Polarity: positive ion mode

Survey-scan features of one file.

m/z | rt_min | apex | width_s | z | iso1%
460.278 | 11.56 | 3.4e1 | 2 | - | -
309.210 | 11.56 | 2.4e1 | 7 | - | -
572.252 | 11.56 | 1.8e1 | 3 | - | -
539.284 | 11.57 | 5.6e1 | 4 | - | -
569.236 | 11.58 | 6.2e1 | 10 | - | -
533.354 | 11.58 | 5.8e1 | 10 | - | -
574.239 | 11.58 | 2.2e1 | 5 | - | -
1085.549 | 11.58 | 1.4e1 | 3 | - | -
543.280 | 11.58 | 6.5e1 | 6 | - | -
547.365 | 11.58 | 5.2e1 | 7 | - | -
992.606 | 11.58 | 4.1e1 | 3 | 1 | 80
545.273 | 11.58 | 2.8e1 | 9 | - | -
405.259 | 11.58 | 2.7e1 | 6 | - | -
286.123 | 11.58 | 2.6e1 | 14 | 2 | 38
580.297 | 11.60 | 4.4e1 | 5 | - | -
128.952 | 11.60 | 2.2e1 | 5 | - | -
287.630 | 11.60 | 2.2e1 | 6 | - | -
545.787 | 11.61 | 3.0e1 | 5 | - | -
573.228 | 11.61 | 2.5e1 | 13 | - | -
581.275 | 11.61 | 2.5e1 | 6 | - | -
572.243 | 11.61 | 1.9e1 | 4 | - | -
1083.539 | 11.61 | 1.4e1 | 3 | - | -
515.320 | 11.62 | 4.3e1 | 5 | - | -
511.234 | 11.62 | 2.2e1 | 4 | - | -
143.957 | 11.63 | 1.7e1 | 4 | - | -
338.277 | 11.64 | 4.6e1 | 7 | - | -
635.196 | 11.64 | 3.2e1 | 6 | - | -
651.203 | 11.64 | 1.8e1 | 3 | - | -
431.192 | 11.64 | 1.6e1 | 4 | - | -
313.269 | 11.64 | 1.5e1 | 5 | - | -
113.966 | 11.64 | 3.9e1 | 12 | - | -
610.240 | 11.64 | 2.0e1 | 5 | - | -
141.965 | 11.65 | 3.7e1 | 2 | - | -
101.072 | 11.65 | 1.7e1 | 4 | - | -
533.347 | 11.69 | 4.9e1 | 5 | - | -
184.987 | 11.69 | 2.7e1 | 5 | - | -
110.019 | 11.70 | 3.4e1 | 19 | - | -
243.212 | 11.70 | 3.3e1 | 4 | - | -
1103.558 | 11.70 | 2.2e1 | 5 | - | -
571.241 | 11.71 | 3.6e1 | 4 | - | -
311.031 | 11.71 | 2.2e1 | 7 | - | -
479.295 | 11.71 | 1.8e1 | 6 | - | -
1103.093 | 11.72 | 2.3e1 | 4 | - | -
186.963 | 11.72 | 2.1e1 | 3 | - | -
112.517 | 11.72 | 1.6e1 | 17 | - | -
1103.806 | 11.74 | 2.2e1 | 7 | - | -
545.386 | 11.76 | 3.8e1 | 9 | - | -
241.886 | 11.76 | 1.8e1 | 7 | - | -
141.962 | 11.77 | 5.7e1 | 7 | - | -
139.989 | 11.77 | 4.2e1 | 20 | - | -
158.002 | 11.77 | 2.1e1 | 9 | - | -
140.996 | 11.77 | 1.9e1 | 7 | - | -
158.963 | 11.80 | 6.4e1 | 40 | - | -
1103.788 | 11.80 | 2.1e1 | 6 | - | -
128.953 | 11.80 | 2.2e1 | 12 | - | -
497.335 | 11.82 | 5.2e1 | 4 | - | -
1103.572 | 11.83 | 2.1e1 | 5 | - | -
494.330 | 11.83 | 1.8e1 | 5 | - | -
115.966 | 11.84 | 3.0e1 | 27 | - | -
184.987 | 11.85 | 3.1e1 | 12 | - | -
130.965 | 11.87 | 1.8e1 | 5 | - | -
471.246 | 11.88 | 4.6e1 | 4 | - | -
113.965 | 11.88 | 4.0e1 | 11 | - | -
1103.800 | 11.89 | 2.2e1 | 4 | - | -
1104.061 | 11.89 | 1.9e1 | 6 | - | -
158.008 | 11.90 | 1.8e1 | 3 | - | -
111.976 | 11.90 | 1.6e1 | 4 | - | -
545.379 | 11.91 | 4.0e1 | 4 | 1 | 36
113.019 | 11.91 | 1.8e1 | 8 | - | -
507.260 | 11.91 | 2.7e1 | 7 | - | -
489.158 | 11.91 | 1.9e1 | 4 | - | -
542.421 | 11.92 | 2.5e1 | 3 | - | -
158.005 | 11.92 | 2.2e1 | 6 | - | -
165.985 | 11.92 | 1.6e1 | 7 | - | -
141.959 | 11.93 | 4.9e1 | 5 | - | -
545.389 | 11.93 | 4.6e1 | 9 | - | -
616.458 | 11.93 | 2.7e1 | 8 | - | -
140.995 | 11.94 | 2.0e1 | 5 | - | -
141.962 | 11.95 | 4.9e1 | 7 | - | -
471.240 | 11.95 | 3.4e1 | 5 | - | -
529.416 | 11.95 | 3.0e1 | 9 | - | -
113.014 | 11.95 | 1.9e1 | 8 | - | -
182.970 | 11.96 | 1.6e1 | 5 | - | -
498.398 | 11.97 | 5.5e1 | 8 | - | -
313.253 | 11.97 | 5.4e1 | 3 | - | -
186.962 | 11.97 | 3.8e1 | 4 | - | -
100.013 | 11.98 | 1.6e1 | 16 | - | -
309.211 | 11.98 | 1.6e1 | 5 | - | -
467.353 | 11.99 | 4.0e1 | 6 | - | -
512.417 | 11.99 | 3.5e1 | 6 | - | -
469.389 | 11.99 | 2.4e1 | 3 | - | -
586.452 | 11.99 | 1.5e1 | 7 | - | -
454.371 | 12.00 | 7.2e1 | 5 | - | -
446.313 | 12.00 | 2.6e1 | 3 | - | -
467.360 | 12.01 | 3.8e1 | 11 | - | -
261.226 | 12.01 | 2.9e1 | 3 | - | -
112.517 | 12.01 | 2.3e1 | 6 | - | -
556.434 | 12.01 | 2.2e1 | 3 | - | -
291.253 | 12.02 | 6.3e1 | 14 | - | -
128.952 | 12.02 | 3.0e1 | 6 | - | -
397.337 | 12.02 | 2.8e1 | 9 | - | -
660.482 | 12.02 | 1.7e1 | 6 | - | -
415.296 | 12.02 | 5.8e1 | 3 | - | -
322.297 | 12.02 | 3.0e1 | 6 | - | -
367.317 | 12.02 | 2.7e1 | 4 | - | -
616.467 | 12.02 | 2.5e1 | 6 | - | -
486.388 | 12.03 | 1.5e1 | 5 | - | -
423.330 | 12.04 | 7.8e1 | 12 | - | -
184.989 | 12.04 | 2.8e1 | 5 | - | -
402.291 | 12.05 | 5.8e1 | 11 | - | -
572.430 | 12.06 | 4.7e1 | 8 | - | -
441.364 | 12.06 | 4.7e1 | 11 | - | -
337.290 | 12.06 | 2.8e1 | 7 | - | -
489.340 | 12.07 | 4.8e1 | 7 | - | -
441.355 | 12.07 | 4.1e1 | 7 | - | -
143.961 | 12.07 | 3.0e1 | 16 | - | -
416.302 | 12.07 | 1.7e1 | 7 | - | -
459.335 | 12.08 | 3.1e1 | 6 | - | -
241.887 | 12.08 | 1.7e1 | 9 | - | -
423.336 | 12.08 | 7.1e1 | 4 | - | -
186.954 | 12.08 | 2.2e1 | 4 | - | -
436.287 | 12.09 | 3.6e1 | 5 | - | -
468.380 | 12.10 | 7.2e1 | 4 | - | -
350.304 | 12.10 | 2.1e1 | 6 | - | -
305.271 | 12.11 | 1.6e1 | 5 | - | -
512.419 | 12.12 | 3.2e1 | 4 | - | -
110.019 | 12.12 | 2.9e1 | 17 | - | -
262.143 | 12.13 | 2.2e1 | 7 | - | -
596.271 | 12.13 | 1.9e1 | 5 | - | -
579.285 | 12.14 | 6.5e1 | 5 | - | -
597.303 | 12.14 | 2.9e1 | 4 | - | -
532.388 | 12.14 | 2.0e1 | 3 | - | -
438.369 | 12.15 | 2.8e1 | 4 | - | -
158.008 | 12.15 | 1.6e1 | 3 | - | -
352.310 | 12.16 | 3.0e1 | 9 | - | -
139.991 | 12.17 | 4.5e1 | 9 | - | -
113.966 | 12.17 | 3.4e1 | 9 | - | -
297.143 | 12.17 | 2.3e1 | 7 | - | -
115.969 | 12.18 | 2.6e1 | 6 | - | -
595.256 | 12.18 | 2.0e1 | 13 | - | -
305.263 | 12.19 | 1.9e1 | 5 | - | -
537.311 | 12.19 | 1.5e1 | 3 | - | -
371.276 | 12.19 | 4.9e1 | 10 | - | -
100.506 | 12.21 | 3.4e1 | 5 | - | -
184.985 | 12.22 | 3.7e1 | 7 | - | -
518.315 | 12.22 | 2.3e1 | 5 | - | -
415.220 | 12.22 | 1.7e1 | 4 | - | -
297.138 | 12.22 | 1.6e1 | 7 | - | -
394.344 | 12.23 | 4.5e1 | 7 | - | -
480.311 | 12.23 | 4.2e1 | 5 | - | -
580.290 | 12.23 | 2.3e1 | 13 | - | -
597.307 | 12.24 | 2.1e1 | 3 | - | -
115.965 | 12.24 | 2.7e1 | 8 | - | -
276.630 | 12.25 | 1.4e1 | 3 | - | -
532.378 | 12.26 | 1.5e1 | 3 | - | -
433.239 | 12.27 | 4.0e1 | 4 | - | -
337.273 | 12.27 | 1.9e1 | 8 | - | -
336.308 | 12.28 | 2.1e1 | 7 | - | -
158.002 | 12.28 | 2.0e1 | 9 | - | -
100.010 | 12.28 | 1.6e1 | 7 | - | -
145.957 | 12.29 | 1.9e1 | 8 | - | -
128.950 | 12.29 | 1.6e1 | 4 | - | -
141.961 | 12.30 | 5.7e1 | 9 | - | -
110.017 | 12.31 | 3.0e1 | 7 | - | -
600.454 | 12.33 | 1.5e1 | 2 | - | -
140.998 | 12.34 | 2.4e1 | 4 | - | -
130.968 | 12.35 | 2.3e1 | 10 | - | -
128.953 | 12.35 | 2.1e1 | 18 | - | -
335.262 | 12.36 | 6.6e1 | 10 | - | -
113.017 | 12.37 | 2.3e1 | 7 | - | -
113.967 | 12.38 | 3.4e1 | 10 | - | -
349.288 | 12.39 | 2.2e1 | 4 | - | -
137.965 | 12.41 | 1.4e1 | 5 | - | -
410.339 | 12.41 | 1.5e1 | 3 | - | -
186.961 | 12.42 | 2.4e1 | 5 | - | -
600.452 | 12.43 | 2.0e1 | 4 | - | -
480.306 | 12.44 | 6.3e1 | 5 | - | -
184.987 | 12.44 | 3.8e1 | 8 | - | -
223.993 | 12.44 | 1.5e1 | 4 | - | -
101.072 | 12.45 | 1.6e1 | 5 | - | -
143.960 | 12.46 | 3.5e1 | 14 | - | -
433.233 | 12.46 | 2.7e1 | 11 | - | -
158.962 | 12.46 | 4.2e1 | 17 | - | -
223.986 | 12.46 | 1.4e1 | 7 | - | -
600.467 | 12.48 | 2.2e1 | 2 | - | -
481.322 | 12.48 | 1.7e1 | 5 | - | -
556.441 | 12.49 | 3.4e1 | 15 | - | -
158.002 | 12.49 | 2.0e1 | 9 | - | -
539.309 | 12.49 | 1.5e1 | 4 | - | -
115.966 | 12.50 | 3.3e1 | 27 | - | -
143.964 | 12.52 | 4.3e1 | 6 | - | -
111.978 | 12.52 | 1.7e1 | 6 | - | -
243.879 | 12.52 | 1.6e1 | 4 | - | -
243.890 | 12.53 | 2.1e1 | 5 | - | -
480.305 | 12.54 | 4.2e1 | 5 | - | -
186.953 | 12.54 | 2.8e1 | 4 | - | -
512.417 | 12.55 | 5.0e1 | 10 | - | -
141.984 | 12.55 | 3.0e1 | 4 | - | -
128.954 | 12.55 | 1.8e1 | 8 | - | -
556.431 | 12.57 | 2.7e1 | 6 | - | -
100.013 | 12.57 | 1.9e1 | 8 | - | -
158.007 | 12.57 | 1.7e1 | 6 | - | -
481.302 | 12.57 | 1.6e1 | 4 | - | -
241.886 | 12.57 | 1.6e1 | 4 | - | -
113.017 | 12.58 | 2.6e1 | 18 | - | -
138.976 | 12.58 | 1.6e1 | 4 | - | -
110.019 | 12.60 | 3.3e1 | 32 | - | -
113.964 | 12.61 | 3.2e1 | 14 | - | -
523.363 | 12.62 | 7.5e1 | 4 | - | -
408.353 | 12.62 | 1.5e1 | 3 | - | -
149.022 | 12.63 | 3.2e1 | 5 | - | -
182.968 | 12.63 | 2.8e1 | 6 | - | -
158.964 | 12.63 | 5.0e1 | 9 | - | -
517.366 | 12.63 | 3.4e1 | 6 | - | -
482.406 | 12.63 | 1.7e1 | 5 | - | -
637.214 | 12.63 | 1.6e1 | 4 | - | -
184.988 | 12.66 | 4.2e1 | 20 | - | -
143.960 | 12.66 | 3.7e1 | 7 | - | -
243.889 | 12.66 | 2.0e1 | 8 | - | -
158.006 | 12.67 | 2.3e1 | 9 | - | -
473.349 | 12.68 | 4.7e1 | 4 | - | -
113.966 | 12.68 | 3.3e1 | 26 | - | -
241.885 | 12.68 | 2.3e1 | 6 | - | -
580.336 | 12.68 | 1.7e1 | 4 | - | -
495.373 | 12.68 | 1.6e1 | 5 | - | -
468.392 | 12.68 | 6.4e1 | 11 | - | -
385.293 | 12.68 | 1.5e1 | 3 | - | -
546.313 | 12.70 | 2.7e1 | 7 | - | -
424.363 | 12.72 | 2.6e1 | 4 | - | -
622.373 | 12.72 | 2.3e1 | 11 | - | -
637.214 | 12.72 | 1.5e1 | 6 | - | -
363.309 | 12.73 | 1.7e1 | 3 | - | -
143.962 | 12.73 | 3.9e1 | 8 | - | -
468.386 | 12.74 | 4.9e1 | 5 | - | -
113.019 | 12.74 | 2.6e1 | 4 | - | -
385.290 | 12.74 | 2.4e1 | 3 | - | -
581.307 | 12.74 | 1.7e1 | 4 | - | -
158.002 | 12.74 | 1.5e1 | 3 | - | -
512.409 | 12.75 | 2.8e1 | 5 | - | -
556.436 | 12.75 | 1.7e1 | 6 | - | -
115.969 | 12.76 | 2.8e1 | 6 | - | -
394.353 | 12.76 | 1.5e1 | 4 | - | -
407.333 | 12.77 | 4.3e1 | 9 | - | -
137.966 | 12.77 | 1.9e1 | 10 | - | -
186.970 | 12.78 | 2.4e1 | 4 | - | -
158.962 | 12.79 | 3.7e1 | 16 | - | -
141.985 | 12.79 | 2.5e1 | 6 | - | -
113.014 | 12.79 | 2.2e1 | 3 | - | -
385.301 | 12.79 | 4.4e1 | 6 | - | -
451.364 | 12.79 | 2.7e1 | 7 | - | -
100.013 | 12.79 | 1.5e1 | 10 | - | -
130.971 | 12.79 | 1.4e1 | 3 | - | -
452.382 | 12.80 | 2.6e1 | 5 | - | -
145.957 | 12.80 | 2.2e1 | 8 | - | -
335.258 | 12.81 | 2.9e1 | 10 | - | -
154.972 | 12.81 | 1.7e1 | 5 | - | -
366.374 | 12.82 | 1.9e1 | 3 | - | -
112.517 | 12.83 | 2.9e1 | 50 | - | -
113.016 | 12.84 | 2.6e1 | 10 | - | -
140.998 | 12.84 | 2.9e1 | 5 | - | -
424.364 | 12.85 | 3.6e1 | 3 | - | -
408.363 | 12.86 | 4.4e1 | 4 | - | -
385.294 | 12.87 | 5.0e1 | 6 | - | -
531.266 | 12.87 | 2.3e1 | 4 | - | -
567.197 | 12.87 | 1.5e1 | 2 | - | -
184.987 | 12.88 | 4.9e1 | 26 | - | -
473.347 | 12.88 | 3.6e1 | 5 | - | -
141.991 | 12.88 | 2.0e1 | 5 | - | -
473.163 | 12.89 | 1.6e1 | 4 | - | -
241.887 | 12.90 | 1.7e1 | 5 | - | -
110.017 | 12.91 | 2.7e1 | 12 | - | -
101.070 | 12.91 | 1.9e1 | 2 | - | -
143.961 | 12.92 | 4.4e1 | 13 | - | -
812.446 | 12.93 | 2.5e1 | 4 | - | -
128.954 | 12.93 | 1.8e1 | 9 | - | -
509.285 | 12.94 | 7.1e1 | 9 | - | -
363.310 | 12.94 | 3.6e1 | 9 | - | -
115.969 | 12.94 | 2.8e1 | 4 | - | -
243.891 | 12.94 | 2.3e1 | 5 | - | -
452.388 | 12.94 | 1.9e1 | 4 | - | -
394.353 | 12.94 | 1.7e1 | 7 | - | -
165.989 | 12.95 | 1.7e1 | 5 | - | -
363.317 | 12.95 | 4.1e1 | 8 | - | -
491.274 | 12.96 | 4.4e1 | 10 | - | -
892.560 | 12.96 | 1.6e1 | 4 | - | -
338.277 | 12.97 | 6.5e1 | 13 | - | -
271.086 | 12.97 | 3.3e1 | 2 | - | -
693.468 | 12.97 | 3.1e1 | 3 | - | -
468.379 | 12.97 | 2.3e1 | 4 | - | -
531.257 | 12.98 | 2.9e1 | 6 | - | -
497.310 | 12.98 | 2.7e1 | 12 | - | -
614.481 | 12.98 | 1.8e1 | 6 | - | -
659.356 | 12.99 | 7.6e1 | 3 | - | -
533.401 | 12.99 | 2.2e1 | 3 | - | -
929.447 | 12.99 | 1.7e1 | 5 | - | -
408.370 | 13.00 | 3.9e1 | 7 | - | -
140.997 | 13.00 | 2.9e1 | 5 | - | -
562.197 | 13.00 | 1.6e1 | 11 | - | -
182.963 | 13.01 | 3.4e1 | 4 | - | -
712.474 | 13.02 | 5.8e1 | 5 | - | -
113.018 | 13.02 | 2.4e1 | 5 | - | -
154.968 | 13.03 | 1.6e1 | 9 | - | -
898.485 | 13.03 | 1.4e1 | 5 | - | -
926.447 | 13.04 | 2.1e1 | 4 | - | -
271.085 | 13.05 | 3.6e1 | 7 | - | -
186.981 | 13.05 | 3.2e1 | 5 | - | -
510.349 | 13.06 | 4.8e1 | 4 | - | -
364.337 | 13.06 | 3.1e1 | 4 | - | -
713.471 | 13.06 | 3.0e1 | 6 | - | -
139.989 | 13.07 | 6.5e1 | 60 | - | -
742.464 | 13.07 | 5.1e1 | 8 | - | -
901.963 | 13.07 | 3.5e1 | 3 | - | -
747.415 | 13.08 | 3.6e1 | 9 | - | -
827.953 | 13.08 | 1.5e1 | 6 | - | -
896.494 | 13.09 | 7.6e1 | 7 | - | -
113.016 | 13.09 | 2.6e1 | 13 | - | -
335.153 | 13.09 | 2.0e1 | 5 | - | -
128.958 | 13.09 | 1.4e1 | 4 | - | -
465.718 | 13.10 | 7.1e1 | 9 | - | -
693.455 | 13.10 | 5.5e1 | 4 | - | -
901.470 | 13.10 | 3.7e1 | 7 | 1 | 76
269.179 | 13.10 | 1.6e1 | 7 | - | -
975.427 | 13.10 | 1.5e1 | 6 | - | -
595.292 | 13.11 | 4.4e1 | 5 | - | -
747.429 | 13.11 | 3.2e1 | 4 | - | -
279.197 | 13.11 | 2.6e1 | 2 | - | -
467.209 | 13.11 | 2.4e1 | 5 | - | -
547.391 | 13.12 | 1.8e1 | 5 | - | -
241.887 | 13.12 | 1.8e1 | 10 | - | -
383.282 | 13.12 | 1.5e1 | 6 | - | -
366.365 | 13.12 | 2.4e1 | 5 | - | -
182.968 | 13.13 | 3.4e1 | 8 | - | -
364.343 | 13.13 | 2.5e1 | 6 | - | -
223.989 | 13.13 | 1.6e1 | 6 | - | -
693.448 | 13.16 | 3.0e1 | 5 | - | -
747.419 | 13.16 | 1.9e1 | 4 | - | -
158.964 | 13.17 | 2.7e1 | 5 | - | -
137.967 | 13.17 | 1.5e1 | 3 | - | -
100.011 | 13.17 | 1.8e1 | 4 | - | -
408.356 | 13.17 | 1.6e1 | 5 | - | -
742.481 | 13.18 | 2.5e1 | 5 | - | -
570.458 | 13.18 | 2.4e1 | 6 | - | -
812.460 | 13.18 | 1.5e1 | 4 | - | -
263.236 | 13.19 | 4.5e1 | 6 | - | -
141.962 | 13.20 | 3.4e1 | 7 | - | -
115.965 | 13.20 | 2.8e1 | 21 | - | -
184.989 | 13.22 | 5.5e1 | 14 | - | -
442.347 | 13.22 | 1.7e1 | 5 | - | -
526.424 | 13.23 | 2.9e1 | 6 | - | -
115.968 | 13.23 | 2.6e1 | 4 | - | -
353.274 | 13.23 | 5.9e1 | 2 | - | -
570.466 | 13.23 | 1.7e1 | 4 | - | -
418.241 | 13.24 | 4.3e1 | 8 | - | -
465.375 | 13.24 | 1.4e1 | 5 | - | -
491.173 | 13.25 | 6.9e1 | 6 | - | -
489.172 | 13.25 | 2.0e1 | 3 | - | -
139.988 | 13.26 | 6.7e1 | 6 | - | -
869.482 | 13.26 | 3.7e1 | 5 | - | -
591.101 | 13.26 | 2.1e1 | 4 | - | -
457.229 | 13.27 | 5.0e1 | 12 | - | -
493.160 | 13.27 | 3.6e1 | 6 | - | -
113.014 | 13.28 | 3.0e1 | 6 | - | -
263.238 | 13.28 | 4.9e1 | 7 | 1 | 25
143.964 | 13.28 | 4.7e1 | 8 | - | -
113.019 | 13.28 | 2.3e1 | 7 | - | -
869.495 | 13.29 | 3.2e1 | 5 | - | -
155.011 | 13.29 | 1.5e1 | 4 | - | -
491.165 | 13.30 | 5.3e1 | 8 | - | -
143.959 | 13.30 | 4.1e1 | 8 | - | -
141.983 | 13.30 | 3.7e1 | 9 | - | -
436.257 | 13.30 | 2.1e1 | 3 | - | -
488.170 | 13.30 | 2.0e1 | 7 | - | -
870.479 | 13.31 | 1.5e1 | 6 | - | -
493.171 | 13.32 | 2.6e1 | 4 | - | -
110.019 | 13.34 | 1.9e1 | 9 | - | -
312.266 | 13.35 | 6.3e1 | 4 | - | -
482.400 | 13.35 | 2.9e1 | 3 | - | -
158.962 | 13.35 | 2.5e1 | 11 | - | -
339.284 | 13.36 | 1.6e1 | 11 | - | -
353.269 | 13.37 | 5.7e1 | 7 | - | -
487.357 | 13.37 | 3.0e1 | 10 | - | -
113.016 | 13.38 | 2.7e1 | 3 | - | -
313.269 | 13.38 | 2.6e1 | 3 | - | -
335.262 | 13.38 | 2.0e1 | 9 | - | -
223.984 | 13.39 | 1.7e1 | 7 | - | -
526.426 | 13.39 | 2.2e1 | 9 | - | -
101.072 | 13.39 | 1.8e1 | 5 | - | -
973.443 | 13.43 | 1.9e1 | 4 | - | -
639.124 | 13.44 | 3.3e1 | 3 | - | -
917.513 | 13.45 | 5.8e1 | 21 | - | -
533.372 | 13.45 | 1.5e1 | 8 | - | -
182.970 | 13.45 | 2.6e1 | 5 | - | -
449.264 | 13.45 | 1.6e1 | 3 | - | -
137.965 | 13.45 | 1.6e1 | 5 | - | -
338.282 | 13.46 | 4.1e1 | 4 | - | -
641.109 | 13.48 | 1.9e1 | 4 | - | -
271.099 | 13.49 | 5.1e1 | 12 | 1 | 25
506.254 | 13.49 | 5.0e1 | 10 | - | -
506.247 | 13.50 | 4.3e1 | 6 | - | -
537.189 | 13.50 | 6.3e1 | 11 | - | -
